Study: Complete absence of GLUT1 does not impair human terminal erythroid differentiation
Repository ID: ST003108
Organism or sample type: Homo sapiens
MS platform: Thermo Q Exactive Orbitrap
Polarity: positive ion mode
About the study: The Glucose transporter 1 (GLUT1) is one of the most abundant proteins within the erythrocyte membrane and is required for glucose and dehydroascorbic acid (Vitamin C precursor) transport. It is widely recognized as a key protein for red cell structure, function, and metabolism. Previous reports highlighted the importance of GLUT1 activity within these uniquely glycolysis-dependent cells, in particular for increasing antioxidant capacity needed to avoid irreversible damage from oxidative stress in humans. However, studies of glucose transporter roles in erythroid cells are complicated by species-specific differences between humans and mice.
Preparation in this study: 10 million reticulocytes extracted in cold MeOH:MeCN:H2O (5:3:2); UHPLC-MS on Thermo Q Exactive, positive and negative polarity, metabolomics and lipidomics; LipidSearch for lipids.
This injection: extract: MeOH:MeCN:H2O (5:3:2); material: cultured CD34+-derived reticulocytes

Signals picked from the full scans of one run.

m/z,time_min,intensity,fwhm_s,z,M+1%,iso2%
537.165,1.63,1.0e4,20,-,-,-
666.131,1.63,1.0e4,5,-,-,-
236.998,1.63,1.0e4,3,-,-,-
155.070,1.63,9.5e3,7,-,-,-
703.213,1.63,9.3e3,27,-,-,-
142.086,1.63,8.7e3,4,-,-,-
103.039,1.63,8.5e3,5,-,-,-
344.058,1.63,2.5e5,3,1,12,-
128.951,1.63,2.3e5,55,-,-,-
304.066,1.63,2.0e5,3,1,13,-
186.956,1.63,1.4e5,41,-,-,-
286.055,1.63,7.3e4,3,-,-,-
258.060,1.63,3.3e4,3,-,-,-
135.945,1.63,3.0e4,42,-,-,-
171.993,1.63,2.9e4,45,-,-,-
366.040,1.63,2.7e4,3,-,-,-
161.969,1.63,2.2e4,29,-,-,-
142.962,1.63,2.1e4,48,-,-,-
145.954,1.63,1.9e4,50,-,-,-
140.962,1.63,1.8e4,10,-,-,-
88.113,1.63,1.7e4,6,-,-,-
375.996,1.63,1.7e4,2,-,-,-
145.930,1.63,1.7e4,45,-,-,-
96.961,1.63,1.6e4,45,-,-,-
126.956,1.63,1.5e4,37,-,-,-
610.183,1.63,1.4e4,39,-,-,-
280.162,1.63,1.2e4,23,-,-,-
111.985,1.63,1.1e4,11,-,-,-
163.965,1.63,1.0e4,4,-,-,-
330.072,1.63,9.4e3,2,-,-,-
759.221,1.63,9.0e3,19,-,-,-
184.961,1.63,8.5e3,5,-,-,-
180.088,1.63,7.7e3,3,-,-,-
194.117,1.64,3.2e5,3,-,-,-
87.005,1.64,2.4e5,51,-,-,-
210.112,1.64,9.6e4,3,-,-,-
143.959,1.64,5.5e4,52,-,-,-
263.102,1.64,5.2e4,8,-,-,-
234.097,1.64,3.2e4,5,-,-,-
107.050,1.64,1.8e4,50,-,-,-
245.092,1.64,1.7e4,9,-,-,-
138.980,1.64,1.0e4,6,-,-,-
211.940,1.64,1.0e4,13,-,-,-
144.957,1.64,1.0e4,37,-,-,-
148.932,1.64,9.8e3,8,-,-,-
87.506,1.64,8.8e3,3,-,-,-
242.100,1.65,2.6e5,3,1,10,-
240.180,1.65,7.1e4,3,-,-,-
202.107,1.65,5.4e4,5,-,-,-
129.139,1.65,4.6e4,4,-,-,-
184.097,1.65,2.1e4,5,-,-,-
178.123,1.66,2.4e5,2,-,-,-
203.223,1.66,1.9e5,4,1,11,-
247.166,1.66,1.8e5,2,-,-,-
485.358,1.66,1.6e5,2,-,-,-
173.078,1.66,6.1e4,2,-,-,-
231.084,1.66,5.0e4,3,-,-,-
206.139,1.66,4.8e4,2,-,-,-
85.089,1.66,3.0e4,4,-,-,-
93.602,1.66,2.8e4,2,-,-,-
203.139,1.66,2.5e4,3,-,-,-
233.149,1.67,9.2e4,3,-,-,-
184.058,1.67,8.3e4,3,-,-,-
140.068,1.67,5.8e4,25,-,-,-
97.515,1.67,5.6e4,43,-,-,-
99.014,1.67,5.4e4,5,-,-,-
88.005,1.67,4.1e4,43,-,-,-
236.128,1.67,4.0e4,2,-,-,-
181.072,1.67,3.6e4,3,-,-,-
189.123,1.67,3.4e4,1,-,-,-
710.220,1.68,3.2e5,1,-,-,-
709.791,1.68,3.0e5,1,-,-,-
116.071,1.68,2.5e5,5,-,-,-
232.154,1.68,2.3e5,2,-,-,-
827.755,1.68,2.0e5,1,1,75,-
434.780,1.68,1.6e5,1,-,-,-
710.363,1.68,1.6e5,1,-,-,-
709.648,1.68,1.1e5,1,-,-,-
193.138,1.68,1.1e5,3,-,-,-
231.120,1.68,9.1e4,4,-,-,-
230.140,1.68,8.7e4,2,-,-,-
201.110,1.68,8.0e4,2,-,-,-
111.969,1.68,5.8e4,49,-,-,-
162.076,1.68,5.3e4,4,-,-,-
445.139,1.68,4.0e4,2,-,-,-
120.081,1.68,3.9e4,4,-,-,-
196.097,1.68,3.7e4,1,-,-,-
250.144,1.68,3.6e4,1,-,-,-
114.964,1.68,2.4e4,53,-,-,-
119.014,1.68,2.0e4,25,-,-,-
274.093,1.68,1.9e4,4,-,-,-
247.129,1.68,3.2e5,2,-,-,-
394.164,1.68,3.0e5,2,-,-,-
304.150,1.68,2.0e5,1,-,-,-
223.487,1.68,1.9e5,2,3,41,-
271.178,1.68,1.6e5,1,-,-,-
229.155,1.68,1.1e5,2,-,-,-
170.081,1.68,1.0e5,2,-,-,-
157.083,1.68,9.5e4,2,-,-,-
131.974,1.68,8.6e4,50,-,-,-
235.185,1.68,8.2e4,2,-,-,-
116.972,1.68,6.9e4,46,-,-,-
122.097,1.68,6.9e4,2,-,-,-
123.117,1.68,4.5e4,4,-,-,-
166.086,1.68,4.3e4,3,-,-,-
392.148,1.68,2.8e4,2,-,-,-
175.096,1.68,2.1e4,2,-,-,-
89.003,1.68,1.9e4,6,-,-,-
109.102,1.69,2.2e5,2,-,-,-
275.109,1.69,1.9e5,2,-,-,-
146.060,1.69,1.4e5,1,-,-,-
89.060,1.69,9.5e4,2,-,-,-
176.074,1.69,8.0e4,1,-,-,-
132.102,1.69,7.9e4,4,-,-,-
200.092,1.69,7.4e4,3,-,-,-
151.097,1.69,6.4e4,2,-,-,-
111.044,1.69,6.2e4,3,-,-,-
144.081,1.69,5.9e4,2,-,-,-
118.065,1.69,5.9e4,3,-,-,-
127.112,1.69,4.1e4,4,-,-,-
86.097,1.69,3.9e4,4,-,-,-
150.128,1.69,3.1e4,2,-,-,-
122.027,1.69,2.2e4,3,-,-,-
96.515,1.69,2.1e4,45,-,-,-
267.156,1.69,1.6e4,39,-,-,-
231.170,1.70,3.1e5,2,-,-,-
364.186,1.70,2.2e5,2,-,-,-
281.113,1.70,1.6e5,1,-,-,-
183.102,1.70,3.8e4,4,-,-,-
180.102,1.70,3.6e4,2,-,-,-
83.050,1.70,2.3e4,3,-,-,-
715.059,1.70,3.2e5,1,-,-,-
659.593,1.70,3.2e5,1,-,-,-
316.212,1.70,1.6e5,2,-,-,-
140.071,1.70,1.0e5,2,-,-,-
195.076,1.70,5.8e4,2,-,-,-
100.014,1.70,2.8e4,6,-,-,-
347.123,1.71,3.3e5,2,-,-,-
659.978,1.71,3.2e5,2,-,-,-
152.071,1.71,2.7e5,3,-,-,-
779.973,1.71,2.2e5,2,-,-,-
779.245,1.71,1.7e5,2,-,-,-
110.060,1.71,1.5e5,1,-,-,-
99.081,1.71,1.3e5,2,-,-,-
202.180,1.71,8.6e4,1,-,-,-
143.107,1.71,7.4e4,2,-,-,-
149.071,1.71,7.4e4,2,-,-,-
151.024,1.71,7.0e4,2,-,-,-
135.102,1.71,5.1e4,2,-,-,-
141.091,1.71,3.6e4,15,-,-,-
857.569,1.72,3.0e5,2,-,-,-
857.469,1.72,2.8e5,2,-,-,-
225.110,1.72,1.3e5,2,-,-,-
78.000,1.72,1.3e5,18,-,-,-
167.107,1.72,1.1e5,1,-,-,-
209.138,1.72,8.1e4,1,-,-,-
155.107,1.72,5.7e4,27,-,-,-
168.066,1.72,4.9e4,1,-,-,-
857.366,1.72,2.4e5,2,-,-,-
857.270,1.72,2.3e5,2,-,-,-
160.043,1.72,1.3e5,1,-,-,-
308.091,1.72,1.3e5,13,-,-,-
144.066,1.72,1.0e5,4,-,-,-
97.065,1.72,1.0e5,2,-,-,-
441.144,1.72,9.2e4,1,-,-,-
184.985,1.72,7.0e4,12,-,-,-
89.009,1.72,6.3e4,1,-,-,-
112.967,1.72,5.6e4,4,-,-,-
138.055,1.73,3.0e5,1,-,-,-
159.084,1.73,2.0e5,4,-,-,-
631.337,1.73,1.7e5,3,-,-,-
113.060,1.73,1.3e5,1,-,-,-
80.050,1.73,9.5e4,14,-,-,-
797.055,1.73,3.3e5,2,-,-,-
721.429,1.73,2.6e5,1,-,-,-
797.212,1.73,2.5e5,1,-,-,-
797.105,1.73,2.3e5,2,-,-,-
796.895,1.73,2.1e5,1,-,-,-
721.193,1.73,2.1e5,2,-,-,-
757.152,1.73,2.1e5,1,-,-,-
797.317,1.73,1.9e5,1,-,-,-
688.729,1.73,1.6e5,1,-,-,-
606.369,1.73,1.3e5,2,-,-,-
243.151,1.74,3.2e5,2,-,-,-
757.403,1.74,2.5e5,2,-,-,-
688.457,1.74,2.5e5,2,-,-,-
265.164,1.74,2.5e5,1,-,-,-
199.125,1.74,2.2e5,1,-,-,-
841.391,1.74,2.1e5,2,-,-,-
631.294,1.74,2.1e5,1,-,-,-
796.949,1.74,2.0e5,2,-,-,-
797.263,1.74,1.6e5,2,-,-,-
721.052,1.74,5.8e4,2,-,-,-
149.023,1.74,2.2e5,77,-,-,-
212.118,1.74,1.6e5,1,-,-,-
436.211,1.74,1.5e5,1,-,-,-
890.767,1.74,1.4e5,2,-,-,-
260.186,1.74,1.4e5,1,-,-,-
684.582,1.74,1.3e5,1,-,-,-
841.165,1.74,1.1e5,3,-,-,-
170.118,1.75,2.5e5,1,-,-,-
434.195,1.75,2.4e5,1,-,-,-
210.110,1.75,2.2e5,1,-,-,-
469.779,1.75,2.2e5,1,-,-,-
215.125,1.75,2.0e5,1,-,-,-
462.190,1.75,1.5e5,1,-,-,-
198.076,1.75,1.3e5,4,-,-,-
171.138,1.75,9.4e4,3,-,-,-
533.340,1.76,2.0e5,1,-,-,-
118.032,1.76,1.0e5,4,-,-,-
129.091,1.76,2.0e5,2,-,-,-
201.160,1.76,1.8e5,1,-,-,-
102.092,1.76,8.5e4,3,-,-,-
128.951,1.76,6.2e4,9,-,-,-
144.065,1.76,6.0e4,10,-,-,-
99.081,1.76,4.8e4,5,-,-,-
186.956,1.76,3.2e4,4,-,-,-
239.149,1.76,3.2e4,2,-,-,-
213.142,1.77,2.1e5,2,-,-,-
216.100,1.77,2.0e5,3,-,-,-
154.086,1.77,1.0e5,2,-,-,-
111.117,1.77,6.8e4,1,-,-,-
125.986,1.77,5.9e4,5,-,-,-
125.060,1.77,3.8e4,5,-,-,-
225.110,1.77,3.8e4,5,-,-,-
123.117,1.78,2.5e5,2,-,-,-
362.253,1.78,1.7e5,2,-,-,-
90.526,1.78,1.6e5,6,-,-,-
385.219,1.78,1.5e5,3,-,-,-
107.086,1.78,1.1e5,3,-,-,-
136.076,1.78,7.4e4,2,-,-,-
87.005,1.78,7.0e4,3,-,-,-
319.129,1.78,6.9e4,2,-,-,-
169.086,1.78,6.4e4,4,-,-,-
255.120,1.78,5.7e4,2,-,-,-
470.131,1.78,5.1e4,3,-,-,-
100.013,1.78,5.1e4,6,-,-,-
302.102,1.78,5.0e4,1,-,-,-
133.927,1.78,3.2e4,2,-,-,-
124.076,1.78,2.5e5,2,-,-,-
287.233,1.78,1.7e5,2,-,-,-
110.522,1.78,1.1e5,3,-,-,-
184.133,1.78,9.6e4,1,-,-,-
224.127,1.78,9.5e4,4,-,-,-
183.102,1.78,8.7e4,7,-,-,-
112.087,1.78,7.9e4,14,-,-,-
257.167,1.78,6.8e4,2,-,-,-
97.515,1.78,5.8e4,10,-,-,-
101.097,1.78,5.3e4,9,-,-,-
135.080,1.78,4.6e4,6,-,-,-
126.972,1.78,4.4e4,8,-,-,-
143.107,1.78,4.1e4,10,-,-,-
151.035,1.78,3.6e4,7,-,-,-
185.153,1.78,3.1e4,4,-,-,-
91.058,1.78,3.0e4,5,-,-,-
86.061,1.78,2.4e4,5,-,-,-
68.994,1.79,7.7e4,12,-,-,-
123.055,1.79,6.5e4,8,-,-,-
76.040,1.79,4.8e4,5,-,-,-
339.002,1.79,4.7e4,2,-,-,-
131.118,1.79,4.1e4,11,-,-,-
279.159,1.79,4.0e4,12,-,-,-
115.077,1.79,3.5e4,1,-,-,-
112.112,1.79,3.1e4,10,-,-,-
114.965,1.79,3.0e4,8,-,-,-
84.045,1.79,2.6e4,4,-,-,-
187.063,1.79,3.0e5,1,-,-,-
248.105,1.79,3.0e5,1,-,-,-
331.108,1.79,2.9e5,1,-,-,-
292.165,1.79,2.6e5,1,-,-,-
194.115,1.79,2.3e5,2,-,-,-
144.081,1.79,2.3e5,1,-,-,-
259.037,1.79,2.0e5,1,-,-,-
155.107,1.79,1.9e5,2,-,-,-
172.530,1.79,1.9e5,1,-,-,-
81.521,1.79,1.8e5,7,-,-,-
171.530,1.79,1.7e5,1,-,-,-
469.123,1.79,1.5e5,3,2,61,-
117.058,1.79,1.5e5,1,-,-,-
211.086,1.79,1.4e5,1,-,-,-
315.228,1.79,1.3e5,1,-,-,-
73.533,1.79,1.2e5,7,-,-,-
89.009,1.79,1.2e5,8,-,-,-
342.053,1.79,1.2e5,1,-,-,-
230.081,1.79,1.1e5,1,-,-,-
584.263,1.79,1.1e5,1,-,-,-
300.064,1.79,1.1e5,1,-,-,-
142.117,1.79,1.0e5,12,-,-,-
337.003,1.79,1.0e5,2,-,-,-
300.043,1.79,1.0e5,1,-,-,-
441.245,1.79,1.0e5,3,-,-,-
79.000,1.79,1.0e5,8,-,-,-
160.043,1.79,9.8e4,1,-,-,-
261.033,1.79,7.3e4,2,-,-,-
160.076,1.79,7.2e4,1,-,-,-
143.073,1.79,7.1e4,1,-,-,-
153.127,1.79,6.6e4,3,-,-,-
113.060,1.79,6.6e4,6,-,-,-
196.060,1.79,6.4e4,1,-,-,-
261.088,1.79,6.3e4,11,-,-,-
88.510,1.79,5.7e4,8,-,-,-
116.107,1.79,5.3e4,3,-,-,-
92.504,1.79,5.3e4,8,-,-,-
181.122,1.79,5.0e4,13,-,-,-
307.045,1.79,5.0e4,2,-,-,-
100.076,1.79,4.9e4,9,-,-,-
275.106,1.79,4.4e4,7,-,-,-
154.967,1.79,3.4e4,11,-,-,-
230.140,1.79,3.1e4,7,-,-,-
114.967,1.79,3.0e4,5,-,-,-
207.138,1.79,3.0e4,11,-,-,-
91.055,1.79,2.9e4,7,-,-,-
288.217,1.80,2.1e5,1,-,-,-
127.075,1.80,1.6e5,1,-,-,-
155.070,1.80,1.0e5,1,-,-,-
496.339,1.80,8.8e4,9,-,-,-
222.112,1.80,7.2e4,7,-,-,-
474.675,1.80,6.3e4,3,2,62,-
267.120,1.80,5.9e4,3,-,-,-
91.009,1.80,5.7e4,3,-,-,-
141.091,1.80,5.6e4,11,-,-,-
152.995,1.80,5.2e4,8,-,-,-
239.125,1.80,4.7e4,3,-,-,-
151.075,1.80,4.3e4,3,-,-,-
109.065,1.80,4.1e4,7,-,-,-
297.082,1.80,3.9e4,7,-,-,-
179.107,1.80,3.8e4,9,-,-,-
223.180,1.80,3.5e4,3,-,-,-
72.938,1.80,3.1e4,8,-,-,-
97.969,1.80,3.1e4,8,-,-,-
281.136,1.80,3.0e4,5,-,-,-
110.009,1.80,2.9e4,5,-,-,-
133.975,1.80,2.7e4,6,-,-,-
228.232,1.80,2.5e4,11,-,-,-
94.046,1.81,1.7e5,8,-,-,-
167.106,1.81,8.5e4,7,-,-,-
111.969,1.81,6.2e4,9,-,-,-
123.041,1.81,5.7e4,7,-,-,-
165.983,1.81,4.4e4,10,-,-,-
139.075,1.81,4.0e4,7,-,-,-
74.061,1.81,3.3e4,12,-,-,-
119.014,1.81,3.3e4,9,-,-,-
295.151,1.81,2.5e4,2,-,-,-
125.096,1.81,1.3e5,6,-,-,-
301.118,1.81,1.2e5,5,-,-,-
171.102,1.81,1.0e5,3,-,-,-
223.094,1.81,3.2e4,7,-,-,-
195.102,1.81,2.8e4,2,-,-,-
172.079,1.82,2.1e5,2,1,12,-
81.071,1.82,1.8e5,2,-,-,-
216.159,1.82,1.7e5,2,-,-,-
110.522,1.82,1.3e5,1,-,-,-
95.086,1.82,1.2e5,6,-,-,-
170.154,1.82,1.1e5,2,-,-,-
135.117,1.82,1.0e5,3,-,-,-
101.509,1.82,6.0e4,7,-,-,-
120.011,1.82,6.0e4,2,-,-,-
255.157,1.82,5.0e4,4,-,-,-
152.016,1.82,4.9e4,7,-,-,-
88.005,1.82,4.8e4,9,-,-,-
82.066,1.82,2.4e4,2,-,-,-
101.011,1.82,2.2e4,2,-,-,-
102.034,1.83,1.5e5,7,-,-,-
98.014,1.83,1.1e5,8,-,-,-
269.135,1.83,9.6e4,2,-,-,-
222.076,1.83,8.2e4,2,-,-,-
140.951,1.83,8.0e4,10,-,-,-
229.143,1.83,7.0e4,2,-,-,-
153.055,1.83,6.6e4,3,-,-,-
339.141,1.83,6.0e4,2,-,-,-
99.014,1.83,4.7e4,2,-,-,-
309.167,1.83,4.0e4,4,-,-,-
162.076,1.83,4.0e4,14,-,-,-
125.964,1.83,3.4e4,9,-,-,-
93.070,1.83,3.0e4,9,-,-,-
137.964,1.83,2.7e4,9,-,-,-
133.927,1.83,2.7e4,5,-,-,-
199.133,1.83,2.7e4,10,-,-,-
161.969,1.83,2.2e4,6,-,-,-
202.126,1.83,1.9e4,7,-,-,-
191.071,1.83,2.7e5,2,-,-,-
182.985,1.83,2.4e5,10,-,-,-
117.960,1.83,2.3e5,8,-,-,-
192.050,1.83,1.9e5,1,-,-,-
174.040,1.83,1.8e5,2,-,-,-
116.972,1.83,1.3e5,10,-,-,-
225.043,1.83,1.2e5,2,-,-,-
112.967,1.83,1.1e5,9,-,-,-
140.068,1.83,1.1e5,8,-,-,-
184.058,1.83,1.1e5,8,-,-,-
112.520,1.83,1.0e5,3,-,-,-
168.055,1.83,1.0e5,2,-,-,-
109.023,1.83,1.0e5,11,-,-,-
133.014,1.83,9.6e4,2,-,-,-
75.027,1.83,8.2e4,2,-,-,-
116.053,1.83,7.3e4,10,-,-,-
193.083,1.83,7.0e4,2,-,-,-
267.157,1.83,6.1e4,7,-,-,-
291.195,1.83,5.5e4,4,-,-,-
165.091,1.83,4.8e4,5,-,-,-
